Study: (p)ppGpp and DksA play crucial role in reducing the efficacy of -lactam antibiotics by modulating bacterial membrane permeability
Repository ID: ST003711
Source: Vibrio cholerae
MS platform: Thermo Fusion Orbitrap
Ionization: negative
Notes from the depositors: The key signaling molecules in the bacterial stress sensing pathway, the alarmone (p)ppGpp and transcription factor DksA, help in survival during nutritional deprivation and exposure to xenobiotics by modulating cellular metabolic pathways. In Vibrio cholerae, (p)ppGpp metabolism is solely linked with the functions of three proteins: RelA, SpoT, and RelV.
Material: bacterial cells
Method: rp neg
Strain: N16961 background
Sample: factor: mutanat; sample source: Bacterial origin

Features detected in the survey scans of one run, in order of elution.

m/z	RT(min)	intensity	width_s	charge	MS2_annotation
235.9262	1.65	5.2e5	73	1
217.8656	1.65	6.8e4	28	-
101.0242	1.65	5.0e4	7	1
215.8685	1.67	1.0e5	25	-
190.9284	1.67	8.5e4	74	-
207.8367	1.67	8.2e4	41	-
205.8397	1.67	8.1e4	42	-
192.9288	1.67	5.0e4	57	-
115.9205	1.67	4.1e4	74	-
256.9553	1.70	4.4e4	46	-
135.0311	1.73	9.6e5	9	1	C5H3N4O-
128.0352	1.73	4.2e5	12	1
145.9307	1.73	1.7e5	73	1
178.9777	1.73	1.2e5	71	-
203.0187	1.73	5.1e4	9	-	C6H4N4NaO3-
265.8511	1.73	4.5e4	48	-
221.8425	1.73	4.2e4	50	-
207.9312	1.76	2.6e5	71	1
239.9031	1.76	7.7e4	60	-
219.8454	1.76	5.9e4	50	-
285.9087	1.79	5.6e4	67	-
252.9164	1.79	4.7e4	66	-
160.0614	1.85	6.6e4	11	-	C6H10NO4-
182.9911	1.88	9.8e4	11	1
206.9727	1.88	9.3e4	71	-
146.9232	1.88	3.8e4	28	-
115.0035	1.91	8.6e5	11	1
71.0137	1.91	6.8e4	11	-
199.9813	1.91	5.3e4	11	-
158.9784	2.03	4.1e4	66	1
246.0174	2.06	6.5e5	9	1	C8H9NO6P-
146.9658	2.06	5.6e5	62	-
330.0611	2.06	2.2e5	14	1	Deoxyadenosine monophosphate, C10H14N5O6P [M-H]-
174.9560	2.06	1.4e5	69	-
129.9756	2.06	8.9e4	50	-
188.0564	2.06	4.7e4	11	1
93.0077	2.06	4.7e4	19	-
117.0192	2.18	1.5e7	9	1
73.0293	2.18	1.3e6	9	1
257.0280	2.18	1.1e6	9	1
287.9576	2.18	3.6e5	9	1
99.0086	2.18	3.1e5	9	1
277.8610	2.18	2.7e5	12	1
279.0100	2.18	1.2e5	9	1
259.0042	2.18	8.5e4	9	-
281.8551	2.18	8.2e4	14	-
427.9661	2.18	7.9e4	9	-
449.9482	2.18	5.7e4	9	-
397.0366	2.18	5.4e4	9	-
288.9656	2.18	4.8e4	9	-
257.9475	2.18	4.4e4	9	1
273.0020	2.18	4.1e4	9	-
201.9969	2.21	2.6e5	12	1
185.0067	2.21	2.3e5	12	1
261.9419	2.21	2.1e5	12	1
241.8842	2.21	2.0e5	12	-
243.8813	2.21	1.2e5	12	-
216.9443	2.21	7.0e4	12	1
174.9779	2.21	5.7e4	12	-
233.9469	2.21	4.4e4	12	-
311.9244	2.21	4.3e4	12	-
355.9450	2.21	4.1e4	11	-
300.9920	2.21	3.8e4	11	-
200.9718	2.21	3.7e4	12	-
206.9887	2.24	7.8e4	14	-
187.8610	2.29	8.7e4	175	-
214.8800	2.29	4.4e4	133	-
235.9262	2.35	5.0e5	159	-
207.9312	2.35	2.4e5	103	-
243.8995	2.35	5.6e4	97	-
146.9385	2.35	5.6e4	11	-
252.9164	2.35	4.2e4	131	-
239.9031	2.38	7.2e4	193	-
207.8367	2.38	6.6e4	37	-
225.8974	2.38	5.8e4	124	-
256.9553	2.38	5.5e4	223	-
215.8685	2.41	6.8e4	120	-
217.8656	2.41	4.7e4	119	-
119.9468	2.41	3.8e4	21	-
243.0624	2.47	6.8e4	12	1
289.0680	2.47	5.7e4	12	1
206.9727	2.50	9.2e4	216	-
93.0077	2.50	4.5e4	9	-
178.9777	2.53	1.3e5	205	-
205.8397	2.59	6.6e4	99	-
285.9087	2.59	5.6e4	126	-
102.9566	2.59	4.8e4	32	-
75.0086	2.71	2.3e5	182	-
146.9385	2.85	5.3e4	65	-
189.8580	2.91	5.3e4	51	-
257.0781	2.94	2.2e5	14	1	C10H13N2O6-
117.9285	2.94	4.3e4	34	-
133.0505	2.97	5.7e4	9	-
611.1451	3.06	2.2e5	23	1
633.1271	3.06	3.7e4	23	-
246.0620	3.09	3.7e4	11	1
119.9468	3.12	4.3e4	46	-
96.9694	3.21	4.6e4	27	-
190.9284	3.24	8.3e4	177	1
93.0077	3.24	4.7e4	51	-
102.9566	3.30	4.6e4	34	-
207.8367	3.33	6.2e4	60	-
117.9285	3.33	3.9e4	30	-
119.9468	3.47	4.0e4	9	-
219.8454	3.50	5.7e4	213	-
93.0077	3.53	4.9e4	9	-
221.8425	3.53	4.0e4	172	-
282.0846	3.56	9.4e4	7	-	C10H12N5O5-
265.8511	3.56	4.8e4	188	-
122.0246	3.59	5.1e4	7	-
146.9385	3.62	5.4e4	69	-
119.9468	3.62	4.4e4	9	-
87.0086	3.65	8.0e4	452	1
96.9694	3.65	4.1e4	25	-
678.0959	3.65	4.0e4	37	1
119.9468	3.74	4.6e4	18	-
145.0505	3.77	2.2e5	7	1
115.0399	3.77	1.4e5	9	1
80.9747	3.77	8.6e4	234	-
122.0246	3.77	5.9e4	16	-
524.6266	3.83	1.2e5	18	2
93.0077	3.83	4.9e4	28	-
312.0952	3.86	1.7e5	5	-
329.0853	3.86	5.3e4	5	-
115.9205	3.86	4.6e4	25	-
147.0661	3.89	6.1e5	7	1
245.1144	3.89	2.2e5	5	-	Val-Glu, C10H18N2O5 [M-H]-
215.0538	3.89	4.2e4	7	-
267.0737	3.92	1.4e6	7	1
335.0611	3.92	1.3e5	5	-
282.0846	3.95	2.2e6	7	1
438.5842	3.95	1.2e6	18	2
350.0720	3.95	2.5e5	7	-
328.0901	3.95	1.4e5	7	-	C11H14N5O7-
345.0802	3.95	1.4e5	5	-
418.0595	3.95	5.0e4	7	-
131.0348	4.03	8.6e4	9	-
878.1758	4.03	7.4e4	19	1
603.6614	4.03	6.2e4	16	2
189.8580	4.03	5.3e4	104	-
373.1003	4.06	3.6e5	7	-
162.8390	4.06	5.6e4	127	-
502.6317	4.12	6.1e4	7	2
122.0246	4.15	5.9e4	21	-
374.0873	4.15	5.2e4	9	-
119.9468	4.15	4.8e4	21	-
588.6561	4.24	1.3e5	9	2
462.0671	4.24	9.8e4	9	1	C14H18N5O11P [M-H]-
160.8419	4.24	5.6e4	92	-
96.9694	4.24	3.8e4	78	-
244.0828	4.27	9.4e4	7	-	C10H14NO6-
283.0686	4.30	4.3e5	5	-
351.0560	4.30	4.6e4	7	-
595.6640	4.33	2.9e6	9	2
606.6549	4.33	2.7e5	9	2
622.1196	4.33	2.1e5	9	2
617.6459	4.33	6.1e4	9	2
261.0552	4.33	5.2e4	7	-
274.0934	4.39	5.5e5	7	1	C11H16NO7-
260.0778	4.39	1.4e5	5	-	C10H14NO7-
342.0808	4.39	4.2e4	5	-
115.9205	4.42	5.7e4	28	-
119.9468	4.42	5.4e4	9	-
573.6689	4.45	6.5e4	5	2
584.1741	4.45	3.8e4	18	2
477.1728	4.54	1.8e5	7	-
382.5506	4.54	9.0e4	19	1
122.0246	4.59	6.2e4	53	-
119.9468	4.59	5.6e4	11	-
646.2583	4.74	6.9e4	7	-
115.9205	4.74	5.6e4	30	-
93.0077	4.74	5.0e4	44	-
259.1301	4.77	1.2e5	9	1
535.0847	4.77	7.3e4	12	2
561.5406	4.77	3.7e4	11	2
218.1034	4.92	3.7e5	5	-	pantothenic acid, C9H17NO5 [M-H]-
185.0455	4.95	6.7e4	5	-
141.0556	4.95	5.8e4	7	-
730.2444	4.95	4.1e4	5	-
93.0077	4.98	5.2e4	75	-
96.9599	5.07	4.2e4	16	-
324.0952	5.13	1.6e6	7	1	C12H14N5O6-
392.0826	5.13	1.9e5	7	1	C13H15N5NaO8-
360.0719	5.13	6.6e4	7	-	C12H15ClN5O6-
460.0701	5.13	5.1e4	5	-
409.0728	5.13	4.9e4	5	-
717.2952	5.16	3.9e5	7	1	C29H45N6O15-
387.0909	5.16	1.1e5	7	-
370.1006	5.16	6.5e4	7	-	C13H16N5O8-
149.0276	5.18	4.3e5	7	-
309.0843	5.18	2.6e5	5	1	C12H13N4O6-
217.0153	5.18	4.5e4	7	-
403.5558	5.24	9.8e4	14	-
728.2286	5.27	2.9e5	7	1	C30H34N9O13-
117.0555	5.27	1.5e5	7	-
750.2107	5.27	4.8e4	7	1
145.0505	5.33	7.4e4	7	-
122.0246	5.33	5.6e4	18	-
920.3749	5.33	3.7e4	7	-
119.9468	5.39	6.7e4	50	-
115.9205	5.39	5.3e4	23	-
122.0246	5.48	6.2e4	11	-
181.0506	5.51	1.5e5	5	-
726.2130	5.54	9.3e4	9	1	C30H32N9O13-
547.0638	5.57	1.8e5	9	2
474.1732	5.57	3.8e4	5	-
115.9205	5.60	6.0e4	13	-
359.0781	5.63	1.3e5	7	-
134.0471	5.63	5.7e4	158	-
342.0879	5.66	4.8e5	7	1
332.0592	5.66	1.2e5	7	-
190.9284	5.66	7.0e4	304	-
122.0246	5.66	5.4e4	9	-
334.0562	5.66	4.5e4	7	-
229.0289	5.66	3.8e4	9	-
158.9784	5.75	7.8e4	209	-
129.0556	5.81	3.1e5	7	1
790.0666	5.81	4.8e4	7	1
122.0246	5.87	5.7e4	18	-
102.9566	5.96	6.7e4	174	-
138.0559	5.98	5.8e4	7	-
96.9694	5.98	3.8e4	82	-
111.0198	6.01	3.8e4	276	-
183.0662	6.04	8.2e4	18	1	C9H11O4-
115.9205	6.04	6.0e4	25	-
784.1504	6.07	2.7e5	9	1
344.1829	6.13	2.0e5	7	1	C15H26N3O6-
129.0556	6.16	5.1e5	7	1
165.0192	6.25	6.9e4	12	-
175.0611	6.31	6.8e4	7	-
221.9469	6.34	7.4e4	287	1
101.0242	6.43	3.7e4	175	-
93.0077	6.49	5.0e4	25	-
121.0293	6.52	8.3e4	9	-
455.0976	6.60	6.2e5	7	1
523.0851	6.60	4.5e4	5	-	C18H21N4NaO11P-
130.9440	6.72	3.7e4	50	-
159.0662	6.75	4.0e4	11	-
115.9205	6.81	6.6e4	37	-
191.9462	6.84	5.7e4	206	-
122.0246	6.84	5.4e4	25	-
363.1200	7.02	4.6e4	5	-
165.0192	7.08	3.8e4	12	-
374.2218	7.14	5.6e4	7	-
401.2408	7.17	1.4e5	7	1
421.1368	7.17	9.3e4	7	-	C18H21N4O8-
384.2506	7.17	6.5e4	7	-
93.0077	7.17	5.1e4	27	-
375.1313	7.17	4.7e4	7	-
358.1986	7.22	7.4e4	9	1	C16H28N3O6-
115.9205	7.25	7.9e4	30	-
377.1356	7.25	5.2e4	7	-
172.0978	7.25	3.9e4	7	-
131.0712	7.28	1.1e5	9	1
145.9307	7.37	4.5e4	66	-
93.0077	7.43	5.0e4	211	-
186.1135	7.46	5.0e4	5	-
165.0556	7.55	3.1e5	7	-
115.9205	7.55	8.3e4	14	-
173.0819	7.79	2.1e5	7	1	Suberic acid, C8H14O4 [M-H]-
514.3248	7.82	1.9e5	5	1
497.3348	7.82	8.2e4	5	1
487.3060	7.82	5.3e4	5	-
138.0195	7.82	4.3e4	7	-
146.9658	7.90	1.5e6	333	-
171.0662	7.90	2.2e5	9	-	C8H11O4-
244.9855	7.90	9.8e4	32	1
115.9205	7.90	9.4e4	21	-
180.9893	7.90	6.6e4	30	-
485.2044	8.11	5.8e4	9	1	C24H29N4O7-
291.0075	8.14	1.1e5	64	1
343.1400	8.14	8.9e4	9	-	C16H23O8-
627.4091	8.14	7.7e4	5	-
610.4190	8.14	6.0e4	7	-
192.9894	8.14	4.8e4	66	-
261.1345	8.14	3.7e4	9	-
137.0243	8.17	3.7e5	7	-
276.9918	8.17	1.4e5	50	-	C6H4F6NaO4-
222.0021	8.17	1.2e5	7	-
174.9560	8.20	3.2e5	339	-
212.9956	8.23	6.0e4	28	-
191.9462	8.23	6.0e4	110	-
231.0062	8.23	5.1e4	23	-
218.9862	8.23	4.7e4	18	-
262.9762	8.35	5.0e4	11	-
187.0975	8.38	8.0e5	7	1	C9H15O4-
247.0012	8.38	1.4e5	23	1
228.9906	8.38	1.1e5	18	-
209.0795	8.38	9.3e4	7	-	C9H14NaO4-
241.0106	8.38	5.8e4	51	-
245.0018	8.41	7.1e4	27	-
145.0869	8.41	6.3e4	7	-
206.9887	8.41	3.8e4	16	-
224.9957	8.41	3.7e4	44	-
119.9468	8.49	1.1e5	236	-
323.0137	8.55	8.7e4	66	-
336.9931	8.55	3.7e4	48	-
308.9980	8.58	2.1e5	36	1	C7H5F7NaO4-
279.0074	8.58	7.1e4	18	-
337.0293	8.58	4.1e4	60	-
351.0088	8.58	3.9e4	53	-
378.9186	8.61	5.2e4	170	-
288.9918	8.61	3.7e4	59	-
355.0199	8.64	8.3e4	57	-
230.9862	8.64	7.9e4	16	-
265.9508	8.64	5.2e4	206	-
294.9823	8.67	2.2e5	11	-
368.9993	8.67	5.1e4	52	-
273.0169	8.67	4.7e4	90	-
223.0000	8.67	3.7e4	48	-
262.9923	8.70	9.3e4	23	-
310.9312	8.70	5.6e4	211	-
232.9855	8.70	4.1e4	12	-
264.9918	8.73	4.6e5	11	1
197.9632	8.73	4.1e4	234	-
296.9980	8.76	1.6e5	9	-
341.0042	8.76	1.6e5	46	-
201.1133	8.76	1.4e5	7	-
238.9950	8.76	6.2e4	21	-
309.1015	8.76	5.5e4	7	-
310.9975	8.79	6.1e4	14	-
248.9967	8.79	5.4e4	14	-
401.0056	8.79	4.1e4	52	-
358.9949	8.82	1.6e5	37	1
246.9812	8.82	1.2e5	12	-
333.9383	8.82	6.4e4	162	-
373.0105	8.85	1.5e5	50	1
242.9437	8.85	9.6e4	265	-
387.0262	8.85	6.2e4	50	-
386.9900	8.85	4.2e4	50	-
312.9730	8.85	3.8e4	9	-
129.9756	8.91	2.7e5	344	-
326.9886	8.91	1.6e5	37	1
306.9193	8.91	5.0e4	157	-
268.9858	8.91	3.8e4	25	-
748.1742	8.94	1.3e5	5	-
391.0011	8.97	1.5e5	41	1
385.0105	8.97	4.5e4	52	-
281.0027	8.97	4.3e4	20	-
166.0509	8.97	4.2e4	7	-
329.0039	8.97	4.2e4	32	-
405.0167	9.00	9.7e4	46	1
253.1083	9.00	6.6e4	7	-
344.9792	9.03	8.4e4	14	-
306.9984	9.03	5.9e4	36	-
361.0102	9.03	5.5e4	32	-
356.9994	9.03	4.3e4	39	-
418.9962	9.03	4.2e4	44	-
284.9968	9.03	4.1e4	46	-
419.0324	9.03	3.8e4	43	-
251.0926	9.06	1.9e5	7	-	C13H15O5-
256.9856	9.06	1.6e5	9	-
259.0012	9.06	1.0e5	11	-
320.9980	9.06	5.8e4	48	-
280.9828	9.06	5.5e4	12	-
300.9919	9.06	4.4e4	45	-
343.0040	9.06	4.1e4	11	-
423.0074	9.09	1.2e5	37	1
384.9355	9.09	7.6e4	151	-
278.9873	9.09	4.6e4	20	-
451.0024	9.09	4.3e4	39	-
401.9257	9.09	4.2e4	130	-
376.9855	9.12	1.1e5	30	1
437.0230	9.12	6.6e4	41	-
353.0042	9.12	5.0e4	55	-
346.9944	9.12	4.9e4	25	-
374.9900	9.12	4.8e4	34	-
403.0011	9.12	4.7e4	53	-
332.9981	9.12	3.9e4	61	-
282.9824	9.15	1.3e5	11	-
328.9880	9.15	7.0e4	11	-
238.9318	9.15	6.1e4	160	-
302.9874	9.15	4.0e4	50	-
102.9566	9.18	1.1e5	243	-
338.9886	9.18	6.2e4	32	-
379.0008	9.18	6.1e4	25	-
483.0084	9.18	4.1e4	55	-
294.9823	9.18	3.8e4	11	-
465.0179	9.18	3.7e4	39	-
314.9886	9.21	2.4e5	9	-
274.9762	9.21	1.3e5	9	-
440.9980	9.21	1.1e5	37	-
455.0136	9.21	8.9e4	46	-
360.9941	9.21	6.4e4	9	-
313.1196	9.21	5.7e4	7	-
240.9906	9.21	4.7e4	44	-
451.0386	9.21	3.9e4	45	-
468.9929	9.21	3.7e4	52	-
193.0870	9.24	6.9e5	7	-	C11H13O3-
408.9918	9.24	1.0e5	37	-
487.0198	9.24	9.1e4	45	-
469.0292	9.24	6.2e4	46	-
501.0354	9.24	4.2e4	43	-
318.9824	9.24	4.1e4	52	-
426.9823	9.24	4.0e4	39	-
253.1447	9.27	4.4e5	7	-
207.1027	9.27	2.1e5	7	-
251.0926	9.27	2.1e5	7	-
298.9934	9.27	4.5e4	14	-
350.9886	9.27	4.4e4	59	-
